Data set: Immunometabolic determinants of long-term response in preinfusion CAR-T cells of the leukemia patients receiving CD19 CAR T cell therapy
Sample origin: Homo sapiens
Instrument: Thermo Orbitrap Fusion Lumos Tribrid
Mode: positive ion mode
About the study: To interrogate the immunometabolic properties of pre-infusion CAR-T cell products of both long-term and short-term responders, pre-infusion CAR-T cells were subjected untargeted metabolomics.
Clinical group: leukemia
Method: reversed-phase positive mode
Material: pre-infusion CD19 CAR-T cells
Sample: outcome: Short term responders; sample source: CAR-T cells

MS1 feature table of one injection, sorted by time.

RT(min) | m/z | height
6.11 | 1054.1754 | 1.6e5
6.12 | 1292.4515 | 9.3e5
6.12 | 203.2128 | 2.7e5
6.12 | 1120.7941 | 2.3e5
6.12 | 1129.9824 | 1.7e5
6.12 | 1201.8469 | 1.6e5
6.13 | 184.2046 | 8.0e5
6.13 | 146.1528 | 3.4e5
6.14 | 1400.0708 | 2.7e5
6.14 | 337.1802 | 2.2e5
6.14 | 207.1575 | 1.5e5
6.16 | 246.1328 | 3.5e5
6.17 | 169.0852 | 5.6e5
6.17 | 229.1066 | 2.6e5
6.18 | 313.1806 | 4.4e5
6.18 | 292.2017 | 3.1e5
6.18 | 173.0990 | 1.4e5
6.21 | 239.1259 | 2.3e5
6.22 | 183.0778 | 2.0e5
6.23 | 124.0869 | 3.5e5
6.24 | 151.0353 | 1.4e5
6.27 | 233.0786 | 2.0e5
6.28 | 295.1518 | 4.2e5
6.29 | 1009.8380 | 2.0e5
6.29 | 1122.0434 | 1.8e5
6.29 | 841.8679 | 1.7e5
6.29 | 1010.1401 | 1.7e5
6.29 | 1122.1536 | 1.6e5
6.29 | 918.4932 | 1.6e5
6.30 | 1010.0404 | 2.3e5
6.30 | 841.7851 | 1.9e5
6.30 | 1122.2644 | 1.6e5
6.30 | 918.4012 | 1.4e5
6.31 | 171.1491 | 4.1e5
6.31 | 766.2614 | 2.0e5
6.31 | 1121.9293 | 1.9e5
6.31 | 766.1174 | 1.7e5
6.31 | 1122.3766 | 1.6e5
6.32 | 197.1536 | 2.9e5
6.32 | 765.9741 | 1.5e5
6.35 | 253.1418 | 1.5e5
6.37 | 272.1755 | 2.7e5
6.38 | 760.5850 | 1.2e6
6.38 | 786.6001 | 3.5e5
6.38 | 758.5693 | 3.5e5
6.39 | 253.1618 | 9.7e5
6.40 | 318.1912 | 3.2e5
6.40 | 179.1431 | 1.4e5
6.42 | 1030.5038 | 2.4e5
6.48 | 237.1101 | 1.7e5
6.49 | 212.1645 | 3.5e5
6.49 | 252.1572 | 2.1e5
6.49 | 230.1752 | 2.0e5
6.51 | 369.1521 | 8.9e5
6.51 | 364.1967 | 3.7e5
6.51 | 347.1701 | 2.3e5
6.52 | 201.1122 | 6.3e5
6.52 | 1319.5105 | 2.4e5
6.52 | 1319.6810 | 2.0e5
6.52 | 323.1468 | 1.4e5
6.53 | 283.1726 | 2.7e5
6.53 | 369.1886 | 1.4e5
6.55 | 267.1776 | 1.5e5
6.56 | 1069.6739 | 1.8e5
6.56 | 1069.5487 | 1.6e5
6.57 | 199.1149 | 2.1e5
6.57 | 1222.3398 | 1.8e5
6.59 | 309.1495 | 8.6e5
6.59 | 123.0403 | 1.7e5
6.61 | 216.1959 | 1.6e5
6.64 | 270.1599 | 5.3e5
6.64 | 650.4394 | 1.7e5
6.66 | 332.2253 | 1.7e5
6.69 | 262.2378 | 2.6e5
6.69 | 136.0215 | 2.0e5
6.69 | 265.1620 | 1.6e5
6.71 | 251.1463 | 9.0e5
6.71 | 297.1863 | 2.7e5
6.71 | 288.1807 | 1.9e5
6.71 | 193.1224 | 1.6e5
6.71 | 271.1538 | 1.5e5
6.72 | 327.1600 | 6.1e5
6.72 | 311.1468 | 3.4e5
6.72 | 124.0869 | 2.3e5
6.75 | 155.1067 | 5.9e5
6.75 | 327.1965 | 5.7e5
6.75 | 295.1707 | 3.9e5
6.75 | 123.0804 | 3.8e5
6.75 | 137.0960 | 3.4e5
6.75 | 323.1652 | 2.5e5
6.77 | 112.0869 | 2.8e5
6.77 | 153.1135 | 2.6e5
6.77 | 138.1024 | 1.6e5
6.78 | 128.1182 | 3.3e5
6.78 | 110.0712 | 2.3e5
6.78 | 295.1519 | 1.8e5
6.79 | 131.0815 | 2.0e5
6.80 | 113.1072 | 5.6e5
6.81 | 165.1134 | 1.5e5
6.82 | 197.1034 | 8.7e5
6.82 | 113.0709 | 6.7e5
6.82 | 122.0713 | 5.8e5
6.82 | 154.0975 | 1.5e5
6.85 | 151.0977 | 2.3e5
6.85 | 130.0974 | 1.7e5
6.85 | 142.0975 | 1.5e5
6.85 | 167.1290 | 1.4e5
6.85 | 109.0760 | 1.4e5
6.86 | 244.1909 | 9.2e5
6.86 | 179.0928 | 8.2e5
6.86 | 198.1853 | 2.7e5
6.86 | 138.0661 | 2.5e5
6.86 | 121.0635 | 1.8e5
6.86 | 116.0705 | 1.6e5
6.87 | 266.1728 | 7.6e5
6.87 | 137.0821 | 2.2e5
6.87 | 180.1748 | 1.6e5
6.88 | 195.1380 | 7.8e5
6.88 | 127.0865 | 6.3e5
6.88 | 126.1025 | 5.6e5
6.88 | 213.1485 | 2.7e5
6.88 | 202.1084 | 2.4e5
6.88 | 230.1753 | 2.0e5
6.90 | 760.5849 | 6.9e5
6.92 | 257.0574 | 4.0e5
6.92 | 279.0394 | 1.8e5
6.92 | 274.0839 | 1.6e5
6.92 | 159.0804 | 1.4e5
6.93 | 113.0709 | 9.7e5
6.93 | 163.0978 | 4.6e5
6.93 | 141.0851 | 2.2e5
6.93 | 181.1086 | 1.6e5
6.93 | 126.0661 | 1.6e5
6.95 | 396.3109 | 4.5e5
6.95 | 113.1072 | 4.2e5
6.97 | 311.1652 | 5.8e5
6.97 | 327.1965 | 3.4e5
6.98 | 327.1600 | 5.1e5
6.98 | 211.1328 | 2.2e5
6.98 | 151.0353 | 1.5e5
6.99 | 369.2069 | 2.4e5
7.01 | 339.1963 | 5.8e5
7.01 | 214.1802 | 1.7e5
7.02 | 253.1048 | 2.0e5
7.03 | 167.0127 | 3.2e5
7.03 | 300.1808 | 1.5e5
7.06 | 178.2851 | 3.2e5
7.06 | 286.9583 | 2.2e5
7.06 | 284.9612 | 2.1e5
7.07 | 327.1416 | 3.6e5
7.08 | 322.1864 | 2.6e5
7.09 | 123.0804 | 6.2e5
7.10 | 213.1305 | 3.5e5
7.10 | 181.1224 | 1.9e5
7.11 | 200.2373 | 3.2e5
7.11 | 369.1886 | 1.8e5
7.12 | 131.1178 | 8.6e5
7.12 | 330.2174 | 2.1e5
7.14 | 304.1757 | 1.4e5
7.15 | 329.2144 | 1.1e6
7.15 | 383.1745 | 1.7e5
7.17 | 302.1964 | 2.2e5
7.17 | 214.2529 | 4.2e5
7.18 | 261.1098 | 4.0e5
7.19 | 227.1280 | 3.6e5
7.19 | 311.2039 | 1.5e5
7.19 | 167.1430 | 1.5e5
7.20 | 1049.0754 | 7.3e5
7.20 | 1048.8247 | 5.4e5
7.20 | 1049.5762 | 4.3e5
7.20 | 385.1834 | 2.3e5
7.20 | 259.2088 | 1.7e5
7.21 | 178.2827 | 2.0e5
7.22 | 200.2374 | 5.3e5
7.22 | 313.1814 | 1.8e5
7.22 | 358.2277 | 1.7e5
7.22 | 1048.5740 | 1.7e5
7.22 | 121.1012 | 1.6e5
7.23 | 301.2852 | 1.8e5
7.24 | 537.1662 | 3.4e5
7.24 | 311.1455 | 2.2e5
7.25 | 299.1673 | 1.7e5
7.25 | 293.1728 | 1.7e5
7.26 | 116.0525 | 9.8e5
7.26 | 227.1463 | 4.8e5
7.27 | 111.0916 | 8.1e5
7.27 | 113.0709 | 7.1e5
7.27 | 122.0713 | 5.6e5
7.27 | 110.0712 | 4.5e5
7.30 | 800.6467 | 2.8e5
7.30 | 288.2535 | 1.4e5
7.30 | 357.0494 | 1.4e5
7.30 | 159.0835 | 1.4e5
7.31 | 273.1881 | 4.8e5
7.31 | 163.1117 | 4.0e5
7.31 | 237.1671 | 3.7e5
7.31 | 309.1860 | 3.6e5
7.31 | 321.1858 | 3.5e5
7.31 | 178.2852 | 3.4e5
7.31 | 272.2585 | 2.4e5
